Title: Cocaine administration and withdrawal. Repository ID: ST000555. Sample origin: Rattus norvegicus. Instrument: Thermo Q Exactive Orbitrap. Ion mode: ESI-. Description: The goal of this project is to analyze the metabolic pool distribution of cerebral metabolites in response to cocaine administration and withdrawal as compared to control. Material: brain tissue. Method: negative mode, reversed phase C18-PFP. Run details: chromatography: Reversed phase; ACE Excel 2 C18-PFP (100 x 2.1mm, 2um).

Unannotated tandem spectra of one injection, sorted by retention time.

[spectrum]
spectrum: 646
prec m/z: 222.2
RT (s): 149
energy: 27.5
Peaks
mz=74.0 h=10
mz=86.0 h=17
mz=137.0 h=4
mz=147.0 h=72
mz=148.0 h=4
mz=160.0 h=100
mz=161.1 h=11
mz=177.1 h=6
mz=178.0 h=9
mz=189.9 h=4
mz=204.0 h=54
mz=205.1 h=11
mz=207.0 h=7

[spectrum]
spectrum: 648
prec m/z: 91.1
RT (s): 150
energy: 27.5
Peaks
mz=58.9 h=4
mz=71.0 h=7
mz=88.9 h=4
mz=91.0 h=100

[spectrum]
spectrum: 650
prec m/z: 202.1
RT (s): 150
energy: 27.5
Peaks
mz=113.9 h=6
mz=130.1 h=23
mz=140.1 h=4
mz=158.0 h=100
mz=159.1 h=6
mz=184.0 h=4

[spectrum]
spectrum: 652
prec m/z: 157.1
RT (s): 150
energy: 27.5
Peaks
mz=95.1 h=1
mz=97.0 h=1
mz=99.0 h=1
mz=110.9 h=1
mz=113.0 h=8
mz=126.8 h=1
mz=128.1 h=1
mz=128.9 h=1
mz=138.0 h=1
mz=139.1 h=9
mz=157.1 h=100

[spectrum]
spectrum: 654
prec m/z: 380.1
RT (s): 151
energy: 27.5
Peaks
mz=363.1 h=100
mz=364.1 h=11

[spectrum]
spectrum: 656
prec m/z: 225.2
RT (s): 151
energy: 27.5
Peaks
mz=81.0 h=20
mz=83.0 h=100
mz=84.0 h=6
mz=125.1 h=11
mz=143.1 h=25
mz=178.0 h=4
mz=192.1 h=15
mz=193.2 h=3
mz=194.0 h=3
mz=207.1 h=57
mz=208.3 h=5

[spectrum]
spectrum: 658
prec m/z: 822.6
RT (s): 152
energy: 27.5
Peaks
mz=426.2 h=5
mz=770.0 h=4
mz=773.8 h=4
mz=782.7 h=11
mz=791.7 h=100
mz=792.5 h=23
mz=795.7 h=14
mz=798.7 h=7
mz=800.7 h=26
mz=801.6 h=4
mz=804.4 h=59
mz=805.2 h=58
mz=812.8 h=3
mz=813.6 h=37

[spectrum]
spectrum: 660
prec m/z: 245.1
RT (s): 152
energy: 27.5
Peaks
mz=116.0 h=4
mz=201.1 h=6
mz=203.1 h=100
mz=204.1 h=12
mz=226.0 h=4

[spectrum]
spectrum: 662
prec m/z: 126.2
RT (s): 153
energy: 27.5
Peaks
mz=125.0 h=11
mz=126.1 h=100

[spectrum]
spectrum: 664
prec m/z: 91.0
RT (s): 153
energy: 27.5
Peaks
mz=58.9 h=5
mz=70.9 h=7
mz=88.9 h=3
mz=90.9 h=100

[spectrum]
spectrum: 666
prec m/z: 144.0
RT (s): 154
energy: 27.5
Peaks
mz=99.1 h=1
mz=125.0 h=1
mz=144.0 h=100

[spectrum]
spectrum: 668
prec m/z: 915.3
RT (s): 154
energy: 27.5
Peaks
mz=517.4 h=4
mz=554.5 h=8
mz=755.7 h=3
mz=782.9 h=3
mz=783.6 h=3
mz=802.1 h=7
mz=802.9 h=4
mz=804.1 h=8
mz=805.1 h=22
mz=812.0 h=3
mz=814.5 h=3
mz=826.2 h=5
mz=862.2 h=9
mz=869.8 h=3
mz=870.7 h=4
mz=875.0 h=11
mz=876.3 h=4
mz=884.1 h=100
mz=885.0 h=23
mz=885.6 h=9
mz=888.0 h=5
mz=891.2 h=6
mz=892.1 h=4
mz=893.4 h=31
mz=894.2 h=9
mz=897.3 h=76
mz=898.2 h=26
mz=899.0 h=10
mz=905.8 h=15
